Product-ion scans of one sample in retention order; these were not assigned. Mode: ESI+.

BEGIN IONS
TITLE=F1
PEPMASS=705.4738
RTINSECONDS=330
135.1157 49
215.1814 52
337.2520 117
355.2627 343
356.2655 91
357.2793 999
358.2819 310
373.2747 293
374.2739 103
375.2877 95
END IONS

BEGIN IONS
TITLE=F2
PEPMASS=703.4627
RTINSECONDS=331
225.1630 96
337.2463 121
355.2627 528
356.2692 226
357.2773 999
358.2841 253
359.2927 72
373.2722 696
374.2803 116
375.2869 119
END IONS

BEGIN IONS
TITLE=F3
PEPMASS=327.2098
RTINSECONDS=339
82.0750 32
91.0551 33
123.1177 39
131.0867 46
149.1335 53
163.1500 34
189.1608 51
207.1700 55
267.1955 40
327.2128 999
END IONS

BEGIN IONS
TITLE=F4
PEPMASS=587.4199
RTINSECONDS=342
89.0591 50
133.0849 50
177.1116 22
199.1695 999
200.1733 129
569.3908 174
570.3940 57
587.4200 131
END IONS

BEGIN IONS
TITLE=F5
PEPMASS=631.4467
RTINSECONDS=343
89.0590 43
133.0858 62
177.1134 25
199.1696 999
200.1732 127
613.4182 141
614.4202 52
631.4462 197
END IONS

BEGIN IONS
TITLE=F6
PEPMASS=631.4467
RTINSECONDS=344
89.0588 49
133.0852 55
177.1121 21
199.1692 999
200.1731 117
613.4162 137
614.4172 42
631.4456 165
END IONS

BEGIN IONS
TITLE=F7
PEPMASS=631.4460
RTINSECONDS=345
89.0585 42
133.0848 53
177.1122 30
199.1693 999
200.1725 129
613.4158 200
614.4178 64
631.4452 281
END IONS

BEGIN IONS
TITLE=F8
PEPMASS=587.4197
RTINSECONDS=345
89.0585 46
133.0857 53
177.1115 26
199.1692 999
200.1727 139
569.3904 153
570.3922 50
587.4197 137
END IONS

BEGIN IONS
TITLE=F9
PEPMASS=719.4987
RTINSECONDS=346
89.0584 62
133.0853 96
177.1122 22
199.1694 999
200.1718 115
701.4670 96
702.4750 38
719.4987 299
END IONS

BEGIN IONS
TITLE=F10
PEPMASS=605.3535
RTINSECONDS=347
133.0611 51
190.0814 90
199.1689 48
256.2635 38
308.2513 40
416.2838 121
436.2449 41
602.3974 61
603.4042 62
605.3519 999
END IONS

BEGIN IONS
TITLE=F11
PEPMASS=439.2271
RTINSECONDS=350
121.0995 19
135.1194 16
177.1623 63
199.1658 14
259.1638 21
319.1870 49
379.2074 125
380.2075 29
437.2521 73
439.2299 999
END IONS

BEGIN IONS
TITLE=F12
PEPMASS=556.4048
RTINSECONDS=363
89.0593 178
133.0836 209
177.1104 112
213.1855 999
214.1872 143
221.1365 65
281.2451 65
415.2523 58
539.3729 265
556.4064 343
END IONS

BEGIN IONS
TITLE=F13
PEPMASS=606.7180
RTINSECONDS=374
85.0998 299
89.0588 891
127.1477 209
133.0850 999
177.1109 589
221.1376 330
227.2015 237
291.2312 269
601.0428 202
606.7181 476
END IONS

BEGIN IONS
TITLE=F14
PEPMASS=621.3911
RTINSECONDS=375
85.1002 305
87.0427 278
89.0585 971
133.0846 999
177.1126 745
221.1369 290
247.2032 339
291.2314 322
616.0555 281
621.3991 522
END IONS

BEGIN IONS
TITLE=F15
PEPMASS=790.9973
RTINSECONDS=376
89.0587 411
133.0848 582
177.1113 310
221.1375 175
247.2048 276
291.2317 259
780.5033 166
788.5206 873
789.0244 999
790.9984 779
END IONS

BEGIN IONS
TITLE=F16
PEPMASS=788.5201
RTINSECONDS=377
89.0588 133
133.0854 163
177.1115 68
227.2009 999
228.2045 114
247.2052 55
291.2299 42
773.5237 41
780.0081 36
788.5227 265
END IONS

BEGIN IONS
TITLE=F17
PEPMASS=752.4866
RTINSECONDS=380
89.0588 17
133.0857 20
227.2008 52
228.2046 44
229.2072 21
359.2943 52
551.3051 33
748.5328 25
749.5342 23
752.4868 999
END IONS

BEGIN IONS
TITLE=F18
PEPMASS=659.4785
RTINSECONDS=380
89.0588 47
133.0854 64
177.1118 35
227.2010 999
228.2041 151
641.4482 145
642.4520 57
659.4777 250
END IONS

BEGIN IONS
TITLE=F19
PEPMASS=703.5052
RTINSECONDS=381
89.0588 57
133.0852 61
177.1118 30
227.2008 999
228.2038 147
685.4738 87
686.4772 35
703.5042 228
END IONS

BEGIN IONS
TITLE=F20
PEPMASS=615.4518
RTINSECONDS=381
89.0589 46
133.0855 51
177.1121 27
227.2009 999
228.2043 157
597.4218 136
598.4240 46
615.4518 145
END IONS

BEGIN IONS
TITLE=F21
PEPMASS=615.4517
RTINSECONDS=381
89.0591 45
133.0853 56
177.1120 30
227.2007 999
228.2040 154
597.4222 175
598.4248 66
615.4517 188
END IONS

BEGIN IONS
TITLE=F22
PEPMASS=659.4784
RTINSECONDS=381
89.0587 50
133.0857 52
177.1120 23
227.2007 999
228.2043 157
641.4479 96
642.4521 36
659.4779 166
END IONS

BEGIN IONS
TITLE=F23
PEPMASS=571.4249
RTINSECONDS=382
89.0590 35
133.0857 40
227.2009 999
228.2045 148
553.3951 165
554.3988 51
571.4258 99
END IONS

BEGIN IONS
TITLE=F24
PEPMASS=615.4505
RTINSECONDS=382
89.0589 45
133.0852 52
177.1121 24
227.2004 999
228.2037 160
597.4210 138
598.4250 44
615.4503 159
END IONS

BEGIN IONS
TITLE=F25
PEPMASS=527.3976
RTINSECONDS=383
89.0588 31
133.0852 29
227.2006 999
228.2037 149
509.3683 160
510.3714 46
527.3969 55
END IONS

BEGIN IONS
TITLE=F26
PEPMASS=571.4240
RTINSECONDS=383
89.0586 36
133.0854 41
177.1113 23
227.2004 999
228.2035 156
553.3943 207
554.3967 64
571.4240 128
END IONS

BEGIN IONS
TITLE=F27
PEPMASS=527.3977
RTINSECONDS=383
89.0585 25
133.0853 34
227.2004 999
228.2036 153
509.3678 160
510.3708 49
527.3978 54
END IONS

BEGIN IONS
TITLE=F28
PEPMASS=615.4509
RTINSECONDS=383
89.0585 46
133.0855 44
227.2004 999
228.2036 147
597.4210 130
598.4240 44
615.4506 145
END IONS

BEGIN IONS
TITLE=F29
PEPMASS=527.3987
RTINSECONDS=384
89.0589 26
133.0849 35
227.2006 999
228.2039 147
509.3691 164
510.3721 47
527.3988 57
END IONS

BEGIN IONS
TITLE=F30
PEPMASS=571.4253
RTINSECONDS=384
89.0587 33
133.0853 38
177.1115 23
227.2006 999
228.2037 149
553.3951 154
554.3991 54
571.4244 105
END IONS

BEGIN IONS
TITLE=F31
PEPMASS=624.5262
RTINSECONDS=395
323.2558 999
324.2594 190
325.2639 26
622.0294 158
END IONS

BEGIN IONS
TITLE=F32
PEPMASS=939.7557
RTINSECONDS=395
321.2110 110
339.2211 442
340.2237 83
345.2386 54
357.2324 525
358.2352 110
375.2398 230
639.4890 999
640.4897 357
641.4968 84
END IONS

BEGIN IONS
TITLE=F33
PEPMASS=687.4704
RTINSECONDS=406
89.0588 53
133.0824 39
227.2007 999
228.2045 133
253.2168 52
255.2338 20
371.1864 36
651.4309 27
684.4875 28
687.4706 239
END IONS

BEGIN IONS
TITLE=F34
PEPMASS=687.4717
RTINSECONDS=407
89.0589 40
133.0857 33
177.1085 31
227.2003 999
228.2057 152
229.1986 20
253.2174 21
371.1884 33
685.5002 30
687.4729 283
END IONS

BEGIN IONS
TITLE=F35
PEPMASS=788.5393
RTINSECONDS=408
87.0432 215
89.0576 66
227.2002 999
228.2053 92
309.2592 80
487.3432 59
549.3561 66
729.4087 160
784.4197 87
788.5413 745
END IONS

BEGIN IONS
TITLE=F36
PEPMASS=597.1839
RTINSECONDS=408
141.1267 55
227.2001 999
228.2051 157
255.2320 103
281.2483 78
299.2579 967
300.2626 192
467.1228 70
569.1879 82
597.1843 445
END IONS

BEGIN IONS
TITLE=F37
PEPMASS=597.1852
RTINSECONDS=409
89.0599 35
227.2005 999
228.2042 140
255.2320 78
299.2573 332
300.2623 64
467.1198 37
569.1884 97
571.1861 52
597.1829 404
END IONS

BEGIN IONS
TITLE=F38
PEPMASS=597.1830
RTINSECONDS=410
227.2009 999
228.2035 176
255.2345 50
299.2586 102
467.1189 58
481.1369 51
569.1905 103
570.1906 52
571.1855 48
597.1834 339
END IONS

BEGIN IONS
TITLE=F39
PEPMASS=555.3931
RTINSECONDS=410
133.0830 31
227.2004 999
228.2034 138
255.2323 102
509.3656 31
552.8616 30
553.2992 69
555.3915 139
END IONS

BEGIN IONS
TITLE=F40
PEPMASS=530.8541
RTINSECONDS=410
89.0592 145
133.0840 149
177.1133 111
211.2056 50
255.2323 999
256.2357 241
457.2806 83
519.8704 50
522.3364 88
529.2992 648
END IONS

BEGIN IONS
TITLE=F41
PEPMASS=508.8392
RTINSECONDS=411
89.0583 97
133.0848 131
177.1098 40
227.1999 393
228.2029 79
232.1277 41
255.2316 999
256.2345 212
500.3239 59
507.2914 86
END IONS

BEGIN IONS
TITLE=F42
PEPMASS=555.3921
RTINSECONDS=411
89.0580 22
227.2005 999
228.2030 139
255.2326 78
553.3008 30
555.3889 133
END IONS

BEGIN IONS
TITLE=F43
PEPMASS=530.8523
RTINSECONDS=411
89.0600 79
133.0842 101
177.1085 62
221.1395 56
255.2310 999
256.2361 253
457.2784 121
522.8421 49
529.2990 783
530.8575 76
END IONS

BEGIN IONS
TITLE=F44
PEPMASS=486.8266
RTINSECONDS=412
89.0586 106
133.0843 59
177.1114 37
211.2053 72
233.2325 48
255.2312 999
256.2358 188
257.2360 36
413.2460 59
485.2711 166
END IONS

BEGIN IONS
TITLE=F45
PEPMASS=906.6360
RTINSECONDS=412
89.0583 59
133.0857 78
177.1104 33
255.2319 999
256.2346 194
257.2379 20
889.6128 30
906.6393 534
END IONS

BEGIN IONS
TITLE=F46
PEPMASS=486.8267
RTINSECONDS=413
89.0587 118
95.0861 35
133.0852 80
177.1115 44
211.2047 53
255.2316 999
256.2350 200
478.3148 55
478.8103 37
485.2720 185
END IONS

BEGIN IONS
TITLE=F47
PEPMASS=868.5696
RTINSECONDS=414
255.2323 93
256.2363 74
257.2398 31
639.3596 30
864.6163 68
865.6210 37
868.5698 999
END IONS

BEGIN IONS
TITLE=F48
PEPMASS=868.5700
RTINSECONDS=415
133.0873 18
255.2319 93
256.2350 67
257.2379 26
639.3519 26
864.6149 70
865.6151 31
868.5706 999
END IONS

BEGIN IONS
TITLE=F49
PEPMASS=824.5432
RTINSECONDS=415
255.2322 62
256.2362 52
257.2378 24
595.3310 21
820.5917 62
821.5905 24
824.5439 999
END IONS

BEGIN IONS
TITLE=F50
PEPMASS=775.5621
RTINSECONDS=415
89.0587 54
133.0851 63
177.1114 24
255.2322 999
256.2358 171
757.5303 60
758.5341 20
775.5627 221
END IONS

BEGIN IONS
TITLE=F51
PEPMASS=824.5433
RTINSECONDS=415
255.2319 75
256.2349 51
257.2384 27
595.3313 19
820.5894 66
821.5919 30
824.5439 999
END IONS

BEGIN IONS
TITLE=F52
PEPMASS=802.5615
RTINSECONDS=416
89.0591 62
133.0854 93
177.1116 45
255.2319 999
256.2351 171
257.2388 24
387.3101 29
802.5618 83
END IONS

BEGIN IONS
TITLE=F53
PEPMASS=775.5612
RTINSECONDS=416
89.0590 54
133.0854 64
177.1120 20
255.2322 999
256.2354 170
757.5322 56
758.5342 20
775.5634 232
END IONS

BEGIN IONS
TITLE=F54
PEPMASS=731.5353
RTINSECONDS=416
89.0590 47
133.0853 61
177.1110 20
255.2321 999
256.2355 167
713.5060 78
714.5088 32
731.5361 230
END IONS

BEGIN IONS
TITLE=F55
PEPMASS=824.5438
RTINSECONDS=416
89.0590 12
255.2317 75
256.2358 57
257.2380 30
595.3304 20
820.5936 63
821.5974 29
824.5439 999
END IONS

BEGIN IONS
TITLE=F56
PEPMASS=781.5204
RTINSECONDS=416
779.5141 999
781.5209 108
END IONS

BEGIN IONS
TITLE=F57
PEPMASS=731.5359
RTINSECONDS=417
89.0590 51
133.0853 61
177.1112 29
255.2320 999
256.2351 172
257.2383 21
713.5057 122
714.5090 44
731.5358 360
END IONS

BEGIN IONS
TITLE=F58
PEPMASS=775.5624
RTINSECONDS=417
89.0587 55
133.0855 64
177.1116 20
255.2320 999
256.2356 173
757.5323 50
775.5613 194
END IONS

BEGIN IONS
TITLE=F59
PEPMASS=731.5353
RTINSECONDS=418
89.0588 48
133.0854 63
177.1122 22
255.2320 999
256.2353 173
713.5060 82
714.5074 29
731.5354 231
END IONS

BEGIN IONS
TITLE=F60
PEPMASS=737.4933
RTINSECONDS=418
735.4883 999
737.4951 111
END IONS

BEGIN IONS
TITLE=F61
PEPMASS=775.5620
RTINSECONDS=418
89.0587 63
133.0853 69
177.1109 25
255.2320 999
256.2359 170
757.5329 63
758.5326 21
775.5612 231
END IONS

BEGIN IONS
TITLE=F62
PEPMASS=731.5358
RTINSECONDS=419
89.0586 53
133.0852 62
177.1113 22
255.2321 999
256.2354 171
713.5060 88
714.5078 29
731.5361 233
END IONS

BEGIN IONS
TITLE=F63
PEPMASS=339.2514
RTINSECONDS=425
76.0401 103
119.0841 100
130.0643 127
147.0779 100
160.1223 92
211.2079 95
265.2502 177
296.3035 124
337.1652 100
339.2478 999
END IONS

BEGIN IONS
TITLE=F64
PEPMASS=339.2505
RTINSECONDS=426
76.0403 131
95.0841 142
127.1126 59
155.0616 64
240.2720 57
241.2735 53
287.2770 57
289.0237 79
337.2564 136
339.2523 999
END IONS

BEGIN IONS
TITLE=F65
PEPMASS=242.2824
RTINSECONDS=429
113.0329 25
127.1474 18
165.1630 22
216.1282 30
219.1960 29
233.0664 33
234.9398 34
242.2834 999
END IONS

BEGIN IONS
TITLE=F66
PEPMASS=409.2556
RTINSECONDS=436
81.0689 111
95.0842 88
123.1199 127
142.1121 71
207.2098 207
227.1483 89
349.2324 104
393.2628 71
407.2799 116
409.2531 999
END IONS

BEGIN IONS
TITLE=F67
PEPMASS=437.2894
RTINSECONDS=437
98.9811 102
109.1014 62
137.1331 70
139.0421 61
203.1806 136
269.2474 83
317.2505 76
377.2632 236
435.3090 117
437.2862 999
END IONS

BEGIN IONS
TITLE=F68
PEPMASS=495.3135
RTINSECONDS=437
121.0997 545
135.1142 329
175.1483 437
233.2265 458
255.2321 570
283.1743 395
375.2466 320
433.2962 266
435.2711 395
493.3117 999
END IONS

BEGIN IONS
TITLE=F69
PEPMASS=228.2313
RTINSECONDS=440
83.0832 68
84.0790 154
85.0991 165
137.9643 54
210.2200 61
228.2336 999
END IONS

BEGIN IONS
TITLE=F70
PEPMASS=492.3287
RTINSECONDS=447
89.0594 116
133.0852 113
166.0877 50
171.1369 73
177.1108 55
221.1351 29
239.2352 56
283.2638 999
284.2673 225
285.2691 48
END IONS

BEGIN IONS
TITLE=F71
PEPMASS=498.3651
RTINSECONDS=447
89.0584 62
109.1006 30
133.0875 51
188.1032 52
239.2379 51
283.2623 999
284.2663 184
492.3309 61
492.8306 37
495.3232 32
END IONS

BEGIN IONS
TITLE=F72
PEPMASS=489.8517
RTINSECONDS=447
85.1001 61
89.0592 124
133.0850 159
134.0890 46
171.1401 163
177.1117 81
221.1399 60
283.2612 999
284.2659 163
421.2394 41
END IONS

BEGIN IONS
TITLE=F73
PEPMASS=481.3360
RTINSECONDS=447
87.0434 24
89.0587 196
133.0851 206
155.1001 27
177.1107 115
221.1363 41
239.2371 28
283.2632 999
284.2668 171
479.3340 81
END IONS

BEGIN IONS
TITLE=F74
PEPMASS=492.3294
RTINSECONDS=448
87.0437 37
89.0584 125
133.0850 151
171.1372 80
177.1131 82
221.1407 42
255.2337 45
283.2636 999
284.2647 230
327.1999 38
END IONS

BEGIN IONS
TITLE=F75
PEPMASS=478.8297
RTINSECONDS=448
85.0997 21
89.0587 126
95.0845 32
102.0669 22
133.0848 97
177.1113 100
239.2356 29
283.2632 999
284.2683 168
285.2711 40
END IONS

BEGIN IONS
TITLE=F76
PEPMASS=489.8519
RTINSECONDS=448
89.0583 117
133.0851 84
171.1383 44
177.1100 56
239.2356 57
255.2318 46
283.2632 999
284.2649 195
285.2658 36
488.2965 53
END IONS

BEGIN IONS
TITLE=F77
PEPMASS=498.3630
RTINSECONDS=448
89.0585 128
95.0842 43
133.0849 87
177.1130 49
232.1301 38
239.2415 39
283.2629 999
284.2689 139
492.3264 35
495.3369 38
END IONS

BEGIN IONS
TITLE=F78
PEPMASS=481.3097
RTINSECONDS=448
89.0589 146
133.0853 189
177.1115 102
239.2369 56
283.1715 37
283.2631 989
284.2674 214
285.2669 39
479.3355 70
481.3075 999
END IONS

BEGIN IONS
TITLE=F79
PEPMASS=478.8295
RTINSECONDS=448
89.0591 188
133.0841 46
177.1134 96
239.2386 89
255.2342 29
265.1652 32
283.2279 46
283.2631 999
284.2649 138
470.3145 25
END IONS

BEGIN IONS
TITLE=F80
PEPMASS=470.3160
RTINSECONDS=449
89.0577 112
133.0851 93
146.0597 50
159.0916 46
177.1092 67
188.0722 175
205.0986 151
283.2627 999
284.2665 231
470.3169 129
END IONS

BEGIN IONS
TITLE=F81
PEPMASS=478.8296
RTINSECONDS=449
89.0575 125
131.0704 39
133.0859 118
177.1149 67
199.1279 44
199.1688 57
239.2415 37
255.2314 216
283.2636 999
284.2664 199
END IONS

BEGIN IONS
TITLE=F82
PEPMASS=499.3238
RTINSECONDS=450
89.0582 30
123.1180 22
133.0821 23
188.1032 19
239.2379 35
261.2625 41
283.2639 264
284.2648 53
381.2975 22
499.3236 999
END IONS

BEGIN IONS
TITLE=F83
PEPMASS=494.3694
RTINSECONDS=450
83.0847 33
133.0935 35
163.1460 34
166.0876 52
255.2312 999
256.2368 197
283.2628 286
284.2647 40
479.3756 32
494.3715 287
END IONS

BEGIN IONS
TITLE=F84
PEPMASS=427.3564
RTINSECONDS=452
165.0898 999
166.0942 276
175.1348 103
203.1046 103
205.1236 107
283.2635 229
284.2662 120
409.3477 107
425.2886 176
427.3595 811
END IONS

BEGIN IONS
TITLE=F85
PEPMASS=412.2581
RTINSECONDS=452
139.0805 68
148.0559 141
161.0668 111
174.0722 101
196.0573 85
207.0490 101
240.1090 103
283.2611 240
284.1393 92
412.2610 999
END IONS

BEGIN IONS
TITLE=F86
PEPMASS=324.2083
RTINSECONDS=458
139.1119 79
174.0726 111
233.2262 147
279.2049 90
279.2349 171
283.2629 242
286.3121 90
302.7017 117
321.1287 117
324.2069 999
END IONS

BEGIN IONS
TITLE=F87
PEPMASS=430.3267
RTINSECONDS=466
120.0795 717
121.0835 43
133.0876 50
149.0605 53
166.0865 778
167.0883 71
265.2571 61
283.2627 999
309.2806 58
430.3324 317
END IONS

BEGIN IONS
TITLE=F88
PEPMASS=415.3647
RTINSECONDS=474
95.0824 81
147.1145 65
150.0616 92
151.0754 999
152.0753 182
191.1062 131
205.1246 166
309.2784 939
310.2828 85
415.3636 107
END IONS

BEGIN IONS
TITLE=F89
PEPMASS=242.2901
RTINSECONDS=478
85.0980 487
187.8873 410
205.1973 820
212.0048 999
END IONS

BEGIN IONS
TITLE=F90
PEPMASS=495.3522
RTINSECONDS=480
89.0591 243
133.0848 215
171.1372 51
177.1118 180
199.1687 40
221.1404 48
227.2024 42
267.2713 39
311.2947 999
312.2978 237
END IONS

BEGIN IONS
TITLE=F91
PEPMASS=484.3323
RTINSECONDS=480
85.1003 58
89.0575 105
137.1347 44
177.1114 44
267.2639 44
311.2942 999
312.2980 290
313.2969 49
481.2613 42
481.3506 107
END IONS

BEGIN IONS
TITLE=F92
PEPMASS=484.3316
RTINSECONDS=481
89.0588 88
97.0996 34
109.0989 40
133.0877 49
249.2567 33
267.2705 48
311.2957 999
312.2992 237
464.4044 61
481.3518 54
END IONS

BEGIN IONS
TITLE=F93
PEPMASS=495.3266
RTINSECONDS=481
87.0437 43
89.0584 135
133.0857 126
155.1008 32
177.1133 65
221.1399 69
311.2956 999
312.2985 237
313.2997 37
495.3237 704
END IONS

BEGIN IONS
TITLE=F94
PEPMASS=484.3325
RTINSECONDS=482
85.1005 33
89.0578 85
133.0833 93
166.0878 31
267.2669 82
311.2936 999
312.2966 239
464.4030 77
481.3538 44
482.3522 50
END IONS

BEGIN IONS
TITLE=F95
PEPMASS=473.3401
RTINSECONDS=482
87.0434 48
89.0591 241
133.0849 336
175.0955 46
177.1127 157
221.1369 37
267.2717 41
311.2946 999
312.2987 168
471.3233 46
END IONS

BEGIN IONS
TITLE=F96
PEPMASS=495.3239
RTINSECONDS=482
89.0588 139
133.0848 182
155.0962 59
177.1122 95
210.1155 44
267.2670 53
311.2536 48
311.2935 999
312.3000 162
495.3255 937
END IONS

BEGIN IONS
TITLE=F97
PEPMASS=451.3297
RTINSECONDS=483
89.0581 297
90.0631 52
95.0845 69
133.0840 247
171.1343 75
177.1124 164
227.2058 80
267.2645 47
311.2946 999
312.2982 110
END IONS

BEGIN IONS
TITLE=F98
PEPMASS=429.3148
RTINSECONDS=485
89.0578 469
97.1035 192
120.0825 187
133.0831 283
171.1390 214
267.2635 203
311.2961 999
312.3003 244
427.2719 145
427.3013 192
END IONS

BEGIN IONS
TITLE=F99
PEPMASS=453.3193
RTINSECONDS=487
89.0602 39
98.9835 22
162.9903 20
177.1120 19
311.2960 106
312.2897 54
395.3129 19
409.7560 45
451.2940 32
453.3209 999
END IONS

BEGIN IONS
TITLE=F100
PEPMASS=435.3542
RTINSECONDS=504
98.9834 999
116.9951 100
135.1198 70
160.1242 79
194.9944 81
197.0159 67
267.1706 119
311.2957 342
393.3042 105
433.2988 98
END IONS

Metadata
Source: Homo sapiens
Acquired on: maXis
Study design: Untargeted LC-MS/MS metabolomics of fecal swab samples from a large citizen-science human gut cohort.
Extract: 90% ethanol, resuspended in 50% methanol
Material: feces
Data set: AmericanGut3K dataset
Keywords: Fecal
Repository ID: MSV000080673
